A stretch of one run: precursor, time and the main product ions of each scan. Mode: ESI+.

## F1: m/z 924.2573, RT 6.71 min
(184.0725, 2)
(223.0622, 5)
(267.0004, 4)
(281.0513, 5)
(341.0146, 6)
(355.0666, 31)
(371.0995, 29)
(415.0315, 3)
(429.0905, 21)
(445.1190, 16)
(503.1041, 3)
(519.1487, 2)
(651.1475, 2)
(766.5526, 4)
(784.5742, 5)
(792.5844, 4)
(793.6039, 3)
(806.5628, 1)
(809.5892, 6)
(889.2143, 10)
(889.2545, 4)
(890.6429, 3)
(907.6330, 2)
(907.6649, 3)
(924.2660, 100)

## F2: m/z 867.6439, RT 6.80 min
(184.0724, 21)
(682.5599, 5)
(736.5776, 7)
(766.5809, 4)
(768.5721, 17)
(768.6071, 13)
(784.5764, 35)
(794.5804, 4)
(794.6068, 15)
(807.5271, 11)
(808.4750, 15)
(808.5814, 12)
(809.5534, 14)
(809.5876, 100)
(850.5118, 4)
(867.6425, 25)

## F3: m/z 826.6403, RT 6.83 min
(184.0725, 18)
(768.5834, 100)
(826.6325, 28)

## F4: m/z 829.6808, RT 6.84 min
(184.0728, 33)
(185.0820, 2)
(465.3435, 9)
(644.5640, 1)
(646.4672, 3)
(742.5574, 26)
(746.5707, 2)
(760.5886, 2)
(769.6343, 1)
(771.6022, 3)
(771.6268, 1)
(784.5854, 2)
(808.6017, 2)
(829.6688, 100)

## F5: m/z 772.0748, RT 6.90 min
(184.0732, 100)
(185.0760, 7)
(577.5162, 4)
(599.5004, 11)
(600.5024, 9)
(723.4881, 14)
(724.4947, 14)
(760.5823, 96)
(761.5836, 94)
(762.5881, 7)
(772.0693, 22)

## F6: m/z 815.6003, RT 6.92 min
(164.0087, 5)
(184.0729, 100)
(186.0752, 17)
(187.0838, 5)
(451.3272, 4)
(463.3334, 11)
(487.2343, 4)
(579.5298, 8)
(587.5283, 15)
(630.5513, 73)
(632.5250, 6)
(652.5397, 8)
(674.5151, 48)
(674.5376, 19)
(728.5454, 6)
(755.5804, 5)
(756.4885, 62)
(756.5331, 4)
(757.6201, 43)
(760.5818, 24)
(761.5850, 12)
(772.4785, 30)
(772.5107, 12)
(794.5911, 21)
(797.6380, 13)
(797.6694, 15)
(798.5771, 15)

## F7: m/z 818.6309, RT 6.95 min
(184.0733, 34)
(633.5789, 5)
(760.5819, 100)
(810.5959, 16)

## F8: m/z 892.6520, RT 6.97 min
(184.0718, 9)
(760.5795, 5)
(761.5909, 6)
(834.5987, 100)
(892.6512, 20)

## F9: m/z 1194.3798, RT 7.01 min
(184.0729, 15)
(758.5445, 8)
(758.5764, 9)
(770.5920, 6)
(782.6016, 6)
(786.5956, 70)
(787.5991, 31)
(788.6104, 11)
(792.6243, 5)
(794.6186, 9)
(808.5721, 21)
(809.5853, 14)
(810.5963, 100)
(811.6015, 32)
(812.5892, 4)
(812.6169, 9)
(813.5989, 6)
(816.5717, 6)
(832.5769, 23)
(833.5652, 10)
(833.5982, 10)
(834.5787, 14)
(837.6127, 5)
(1194.3723, 35)

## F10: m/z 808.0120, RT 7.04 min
(184.0733, 52)
(185.0757, 6)
(625.5118, 17)
(749.5066, 25)
(786.5960, 71)
(787.5984, 100)
(788.6059, 44)

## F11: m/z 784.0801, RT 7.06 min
(184.0725, 100)
(185.0725, 5)
(603.5341, 7)
(761.5845, 5)

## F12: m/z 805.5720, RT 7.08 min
(184.0733, 4)
(443.2504, 1)
(502.3269, 11)
(503.3326, 1)
(504.3030, 1)
(504.3480, 1)
(505.3438, 1)
(506.2884, 1)
(506.3591, 10)
(603.5327, 4)
(604.5180, 1)
(622.5479, 1)
(663.4300, 4)
(663.9440, 1)
(664.2814, 2)
(664.5686, 1)
(665.4592, 1)
(668.2783, 1)
(718.5555, 1)
(718.5997, 1)
(746.5535, 1)
(761.4324, 1)
(765.4361, 1)
(765.4672, 1)
(786.5933, 3)
(787.5833, 1)
(802.9808, 2)
(805.5694, 100)

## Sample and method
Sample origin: Homo sapiens
Sample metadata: material: postmortem serum; clinical group: Sudden Infant Death Syndrome; method: positive mode
Dataset: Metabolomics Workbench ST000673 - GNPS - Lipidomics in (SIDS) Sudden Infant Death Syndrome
